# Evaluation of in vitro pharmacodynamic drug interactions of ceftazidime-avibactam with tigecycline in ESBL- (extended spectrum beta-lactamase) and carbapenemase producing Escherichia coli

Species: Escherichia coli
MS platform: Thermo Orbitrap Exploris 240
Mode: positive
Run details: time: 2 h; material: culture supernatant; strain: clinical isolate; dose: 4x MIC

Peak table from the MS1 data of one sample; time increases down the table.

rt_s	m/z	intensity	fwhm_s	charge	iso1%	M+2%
906	315.7001	7.1e5	8	2	26	-
906	281.1513	6.7e5	7	1	11	-
907	72.0806	3.2e6	16	-	-	-
907	187.1076	1.5e6	7	1	10	-
907	84.0806	7.2e5	16	1	8	-
908	276.1551	6.5e6	7	1	11	-
908	174.1348	3.6e6	7	1	5	-
909	363.1872	6.7e5	7	1	18	-
910	325.1603	1.1e6	6	1	16	-
913	555.2882	7.7e5	11	2	54	-
913	290.1457	6.1e5	6	-	-	-
914	732.3520	1.1e6	19	2	70	-
914	194.6495	1.6e6	9	2	24	-
915	488.5709	8.4e5	23	3	69	-
917	473.3443	1.5e6	9	1	25	5
918	146.1286	2.5e6	7	1	5	-
920	90.0548	2.2e6	19	-	-	-
920	104.0705	1.8e6	9	-	-	-
920	84.0806	6.6e5	18	-	-	-
922	262.1508	1.0e6	6	1	9	-
922	489.3391	8.9e5	8	1	26	-
923	517.3340	2.4e6	7	1	24	4
923	494.2460	8.9e5	9	2	49	-
923	499.7540	7.0e5	15	2	46	-
923	259.1707	6.5e5	9	2	33	-
924	222.6556	5.6e5	12	2	25	-
925	383.2399	2.0e6	8	1	18	-
925	678.8278	5.9e5	13	2	50	-
925	166.0861	4.8e6	17	-	-	-
925	150.0581	2.8e6	12	-	-	-
925	90.0548	2.1e6	12	-	-	-
925	130.0861	1.3e6	6	-	-	-
926	436.7146	9.9e5	12	1	10	-
926	555.2637	9.0e5	12	1	16	-
927	234.1447	3.7e6	6	1	9	-
927	703.0181	7.3e5	26	3	115	-
929	555.5980	9.0e5	10	-	-	-
930	462.2562	2.0e6	11	2	43	-
932	558.2749	5.6e5	9	2	46	-
933	104.0705	1.6e6	11	-	-	-
933	273.0480	9.3e5	11	1	8	-
934	215.6477	1.5e6	7	2	19	-
934	130.0861	1.4e6	18	-	-	-
934	416.2977	1.3e6	9	1	18	-
934	381.2242	1.2e6	7	1	18	-
935	208.6525	8.3e5	9	2	18	-
937	90.0548	2.1e6	6	-	-	-
937	118.0861	3.7e6	51	-	-	-
938	547.2905	9.0e5	13	2	56	-
938	293.1354	6.6e5	7	1	15	-
939	70.0649	2.7e6	4	-	-	-
939	557.2853	5.4e5	13	2	53	-
939	527.6154	5.4e5	13	3	49	-
940	618.8066	8.4e5	10	2	57	-
940	250.1218	6.2e5	6	-	-	-
941	582.2987	4.5e6	12	2	56	-
941	147.1126	2.8e6	19	-	-	-
941	132.0653	9.6e5	23	1	6	-
943	186.1361	4.9e6	6	2	20	-
943	704.8490	5.4e5	12	2	92	-
944	72.0806	3.1e6	16	-	-	-
944	410.2736	6.5e5	7	1	21	-
945	201.6446	1.1e6	5	2	23	-
947	402.2821	2.6e6	8	1	20	-
947	104.0705	1.7e6	16	-	-	-
948	458.7276	5.5e5	8	2	43	-
950	70.0650	3.3e6	15	-	-	-
950	74.0599	6.5e5	66	-	-	-
951	103.1228	1.1e6	140	-	-	-
952	130.0861	1.3e6	20	-	-	-
953	86.0963	6.8e6	4	-	-	-
953	150.0581	2.7e6	20	-	-	-
955	526.2978	4.5e6	9	1	27	5
955	263.6526	8.8e5	8	2	29	-
955	179.6298	5.5e5	4	-	-	-
956	271.6613	5.6e5	8	2	24	-
958	375.2729	1.7e6	7	-	-	-
958	84.0806	5.6e5	31	-	-	-
959	179.1283	4.8e6	7	2	18	-
959	246.1810	1.8e6	10	1	12	-
959	396.2578	7.8e5	8	-	-	-
960	381.2241	2.4e6	8	1	20	-
960	191.1157	6.6e5	7	2	25	-
961	166.0861	4.8e6	29	-	-	-
961	72.0806	2.9e6	14	-	-	-
961	461.3077	7.1e5	8	1	25	-
962	70.0650	3.2e6	20	-	-	-
962	225.1443	6.2e5	7	-	-	-
963	147.1126	2.6e6	36	-	-	-
964	90.0549	1.9e6	9	-	-	-
968	150.0581	2.6e6	19	-	-	-
969	90.0548	2.2e6	16	-	-	-
969	104.0705	1.6e6	21	-	-	-
970	201.6447	3.5e6	7	2	18	-
971	284.1714	2.3e6	8	1	13	-
973	130.0861	1.1e6	20	-	-	-
974	413.2141	6.6e5	9	1	18	-
974	72.0806	2.9e6	11	-	-	-
975	461.3079	1.6e6	8	1	22	-
975	674.8385	1.1e6	15	2	81	-
975	231.1577	6.0e5	6	2	19	-
977	86.0963	6.4e6	7	-	-	-
977	166.0861	4.5e6	8	-	-	-
977	104.0705	1.6e6	15	-	-	-
977	369.1258	1.0e6	7	1	12	9
978	320.6922	5.5e5	15	2	32	-
979	309.1717	9.0e5	7	2	23	-
981	72.0807	2.8e6	16	-	-	-
981	150.0582	2.6e6	12	-	-	-
981	388.2916	1.5e6	10	1	22	-
981	132.0653	9.3e5	37	-	-	-
983	229.1478	7.1e5	8	2	17	-
985	312.1776	4.9e6	7	1	13	1
985	156.5924	1.1e6	7	2	14	-
987	173.1339	6.2e5	7	-	-	-
987	70.0650	3.0e6	11	-	-	-
987	90.0548	2.0e6	8	-	-	-
988	104.0705	1.5e6	6	-	-	-
991	447.2348	3.7e6	7	1	25	4
993	438.2708	1.1e6	8	-	-	-
994	374.2759	5.4e6	9	1	17	2
996	266.1610	1.3e6	9	1	12	-
997	70.0650	2.8e6	5	-	-	-
997	285.1687	8.2e5	8	-	-	-
998	166.0860	4.8e6	14	-	-	-
998	150.0581	2.8e6	12	-	-	-
999	86.0963	6.5e6	6	-	-	-
999	118.0861	3.8e6	15	-	-	-
999	70.0650	3.2e6	26	-	-	-
999	72.0806	2.9e6	11	-	-	-
999	147.1126	2.1e6	30	-	-	-
999	130.0861	1.0e6	27	-	-	-
999	74.0599	6.0e5	19	-	-	-
999	207.1106	6.9e5	8	2	24	-
1000	413.2140	2.8e6	6	1	19	-
1001	118.0861	3.6e6	18	-	-	-
1002	86.0963	6.3e6	6	-	-	-
1004	86.0962	6.1e6	6	-	-	-
1007	153.0326	1.6e6	10	1	6	16
1007	265.0154	1.0e6	7	1	25	29
1007	241.9994	9.9e5	7	1	21	25
1007	169.0456	9.2e5	9	1	12	13
1007	123.0401	8.6e5	10	1	15	15
1007	223.9888	8.2e5	7	1	24	26
1008	128.0191	9.6e5	9	1	14	16
1009	110.0086	2.8e6	10	1	3	14
1010	152.0358	1.2e6	11	-	-	-
1011	86.0963	6.2e6	6	-	-	-
1011	150.0581	2.5e6	7	-	-	-
1013	86.0963	6.2e6	5	-	-	-
1016	104.0705	1.5e6	17	-	-	-
1017	86.0963	6.4e6	3	-	-	-
1017	150.0581	2.4e6	3	-	-	-
1017	413.2252	2.2e6	6	1	19	-
1017	207.1163	5.9e5	6	2	21	-
1019	86.0963	6.3e6	5	-	-	-
1019	683.8235	9.8e5	18	2	78	-
1020	166.0861	4.7e6	62	-	-	-
1020	118.0861	3.7e6	19	-	-	-
1020	90.0548	2.1e6	30	-	-	-
1020	74.0599	6.2e5	23	-	-	-
1021	72.0806	3.0e6	13	-	-	-
1021	84.0806	5.8e5	20	-	-	-
1022	86.0962	6.4e6	8	-	-	-
1022	156.0766	4.2e6	8	1	6	-
1022	285.1687	2.3e6	7	1	5	5
1022	266.1609	1.6e6	8	1	15	-
1022	306.1533	1.4e6	11	1	19	-
1022	567.3353	8.3e5	6	1	26	-
1022	322.1272	6.1e5	10	1	16	14
1023	90.0548	2.0e6	4	-	-	-
1024	70.0650	3.1e6	10	-	-	-
1025	120.0654	1.5e6	152	-	-	-
1026	147.1126	2.0e6	17	-	-	-
1026	369.1990	5.4e5	9	1	20	-
1027	150.0581	2.7e6	18	-	-	-
1027	130.0861	1.1e6	38	-	-	-
1028	120.0806	1.2e6	25	-	-	-
1028	132.0653	9.1e5	100	-	-	-
1029	72.0806	2.7e6	8	-	-	-
1029	104.0705	1.4e6	4	-	-	-
1030	491.7872	1.1e6	16	2	43	-
1034	104.0705	1.6e6	15	-	-	-
1036	70.0650	3.0e6	17	-	-	-
1037	86.0963	5.9e6	7	-	-	-
1038	150.0581	2.6e6	12	-	-	-
1038	376.2552	5.4e5	26	1	21	-
1043	147.1126	1.7e6	33	-	-	-
1043	404.2501	1.4e6	9	1	20	-
1044	86.0963	5.9e6	6	-	-	-
1045	150.0581	2.3e6	4	-	-	-
1045	74.0600	5.9e5	8	-	-	-
1046	104.0705	1.5e6	6	-	-	-
1046	74.0599	5.8e5	8	-	-	-
1048	118.0861	3.6e6	15	-	-	-
1051	438.2707	2.7e6	15	1	23	4
1052	90.0549	2.0e6	7	-	-	-
1052	219.6390	9.5e5	16	2	25	-
1053	86.0963	5.8e6	7	-	-	-
1053	72.0806	2.7e6	16	-	-	-
1053	150.0581	2.5e6	7	-	-	-
1053	104.0705	1.5e6	11	-	-	-
1054	118.0861	3.5e6	9	-	-	-
1059	86.0963	5.4e6	7	-	-	-
1062	72.0806	2.6e6	10	-	-	-
1062	150.0581	2.6e6	10	-	-	-
1063	86.0963	5.5e6	7	-	-	-
1064	104.0705	1.6e6	7	-	-	-
1066	130.0860	7.7e5	4	-	-	-
1069	120.0653	1.6e6	11	-	-	-
1069	130.0860	8.1e5	7	-	-	-
1070	104.0705	1.5e6	8	-	-	-
1070	74.0599	6.1e5	42	-	-	-
1071	86.0963	5.5e6	9	-	-	-
1071	118.0861	3.6e6	8	-	-	-
1071	72.0806	2.5e6	7	-	-	-
1071	150.0581	2.5e6	7	-	-	-
1071	90.0548	2.3e6	22	-	-	-
1071	106.0497	5.3e5	22	-	-	-
1074	150.0581	2.7e6	4	-	-	-
1074	72.0806	2.5e6	9	-	-	-
1075	104.0705	1.4e6	7	-	-	-
1077	86.0963	5.3e6	15	-	-	-
1077	118.0860	3.3e6	14	-	-	-
1077	130.0860	8.0e5	45	-	-	-
1077	100.0755	7.3e5	31	-	-	-
1078	166.0860	4.7e6	13	-	-	-
1078	90.0548	2.2e6	6	-	-	-
1078	120.0806	1.2e6	25	-	-	-
1082	72.0806	2.5e6	6	-	-	-
1083	150.0581	2.7e6	10	-	-	-
1084	106.0497	5.7e5	14	-	-	-
1085	90.0548	2.3e6	8	-	-	-
1089	86.0963	4.9e6	9	-	-	-
1089	118.0861	3.2e6	12	-	-	-
1089	90.0548	2.3e6	9	-	-	-
1090	150.0581	2.8e6	7	-	-	-
1093	106.0497	6.0e5	17	-	-	-
1096	166.0860	4.8e6	12	-	-	-
1096	76.0391	5.7e5	25	-	-	-
1096	72.0806	2.3e6	6	-	-	-
1097	90.0548	2.4e6	7	-	-	-
1098	132.0653	9.7e5	17	-	-	-
1099	166.0860	4.9e6	5	-	-	-
1099	118.0860	3.3e6	5	-	-	-
1099	120.0653	1.7e6	18	-	-	-
1101	86.0963	4.8e6	9	-	-	-
1101	150.0581	2.9e6	9	-	-	-
1101	120.0806	1.2e6	8	-	-	-
1102	70.0650	3.1e6	64	1	4	-
1105	86.0963	4.6e6	4	-	-	-
1105	90.0548	2.2e6	4	-	-	-
1105	106.0497	5.7e5	6	-	-	-
1106	72.0806	2.3e6	9	-	-	-
1107	150.0581	2.7e6	9	-	-	-
1108	120.0653	1.7e6	16	-	-	-
1108	74.0599	5.3e5	6	-	-	-
1109	147.1126	1.1e6	18	-	-	-
1110	86.0963	4.6e6	9	-	-	-
1111	72.0806	2.4e6	9	-	-	-
1115	104.0705	1.3e6	6	-	-	-
1116	86.0963	4.2e6	6	-	-	-
1116	70.0650	3.2e6	5	-	-	-
1116	132.0653	1.1e6	16	-	-	-
1116	106.0497	6.2e5	16	-	-	-
1118	72.0806	2.2e6	15	-	-	-
1119	104.0705	1.3e6	5	-	-	-
1119	120.0806	1.2e6	33	-	-	-
1120	132.1018	6.6e6	5	-	-	-
1120	166.0860	4.9e6	33	-	-	-
1120	86.0963	4.2e6	6	-	-	-
1120	90.0548	2.4e6	24	-	-	-
1121	104.0705	1.3e6	7	-	-	-
1122	118.0861	3.3e6	10	-	-	-
1125	104.0705	1.3e6	12	-	-	-
1126	76.0391	6.4e5	30	-	-	-
1127	132.0653	1.2e6	15	-	-	-
1128	86.0963	4.2e6	7	-	-	-
1128	120.0653	1.7e6	33	-	-	-
1130	86.0963	4.3e6	7	-	-	-
1130	117.0738	1.1e6	7	-	-	-
1130	130.0497	5.5e5	114	-	-	-
1131	74.0599	5.7e5	14	-	-	-
1132	76.0392	5.7e5	7	-	-	-
1133	86.0963	4.2e6	3	-	-	-
1134	72.0806	2.2e6	3	-	-	-
1135	100.0755	6.5e5	14	-	-	-
1137	166.0860	4.9e6	12	-	-	-
1137	86.0963	4.2e6	10	-	-	-
1137	70.0650	3.2e6	16	-	-	-
1137	118.0861	3.2e6	29	-	-	-
1137	150.0581	2.7e6	8	-	-	-
1137	104.0705	1.3e6	19	-	-	-
1137	74.0599	5.7e5	5	-	-	-
1138	106.0497	6.7e5	21	-	-	-
1138	76.0391	6.2e5	7	-	-	-
1139	130.0497	5.8e5	8	-	-	-
1140	60.0443	5.6e5	45	-	-	-
1142	86.0963	4.1e6	4	-	-	-
1142	90.0548	2.3e6	26	-	-	-
1142	74.0599	5.4e5	3	-	-	-
1143	72.0806	2.2e6	45	-	-	-
1145	147.1126	8.7e5	8	-	-	-
1146	150.0581	2.5e6	7	-	-	-
1150	106.0497	6.5e5	8	1	5	-
1151	117.0738	1.2e6	17	-	-	-
1151	76.0391	6.4e5	18	-	-	-
1151	74.0599	5.7e5	19	-	-	-
1152	86.0963	4.0e6	16	-	-	-
1152	132.0653	1.3e6	21	-	-	-
1153	106.0497	6.7e5	16	-	-	-
1156	120.0806	1.2e6	14	-	-	-
1157	132.1017	6.4e6	4	-	-	-
1157	104.0705	1.2e6	10	-	-	-
1157	117.0739	1.1e6	7	-	-	-
1157	60.0443	7.3e5	15	-	-	-
1158	76.0392	6.0e5	4	-	-	-
1159	166.0860	4.8e6	24	-	-	-
1159	120.0806	1.2e6	29	-	-	-
1159	147.1126	8.5e5	28	-	-	-
1160	132.1017	6.3e6	12	-	-	-
1160	130.0860	6.7e5	5	-	-	-
1162	86.0963	3.6e6	5	-	-	-
1164	118.0861	2.8e6	7	-	-	-
1164	104.0705	1.2e6	5	-	-	-
1165	86.0963	4.0e6	11	-	-	-
1166	74.0599	5.5e5	4	-	-	-
1169	90.0548	2.1e6	18	-	-	-
1169	132.0653	1.4e6	7	-	-	-
1170	118.0861	3.1e6	9	-	-	-
1171	60.0443	7.4e5	18	-	-	-
1171	106.0497	6.5e5	6	-	-	-
1173	86.0962	4.0e6	7	-	-	-
1173	74.0599	5.5e5	6	-	-	-
1176	132.1017	6.3e6	12	-	-	-
1177	104.0705	1.1e6	7	-	-	-
1178	106.0497	6.1e5	8	-	-	-
1183	118.0861	2.6e6	4	-	-	-
1183	150.0581	2.5e6	7	-	-	-
1183	120.0654	1.7e6	16	-	-	-
1183	106.0497	6.6e5	7	-	-	-
1184	86.0963	3.8e6	20	-	-	-
1185	104.0705	1.2e6	8	-	-	-
1186	72.0806	1.9e6	4	-	-	-
1188	90.0548	2.2e6	7	-	-	-
1188	74.0599	5.5e5	10	-	-	-
1189	118.0861	2.8e6	7	-	-	-
1190	132.1018	5.9e6	6	-	-	-
1192	72.0806	2.0e6	8	-	-	-
1193	90.0548	2.0e6	4	-	-	-
1194	86.0963	3.8e6	9	-	-	-
1194	60.0443	8.9e5	7	-	-	-
1194	130.0497	7.9e5	64	-	-	-
1194	76.0392	6.6e5	27	-	-	-
1196	132.0653	1.5e6	27	-	-	-
1196	117.0738	1.0e6	6	-	-	-
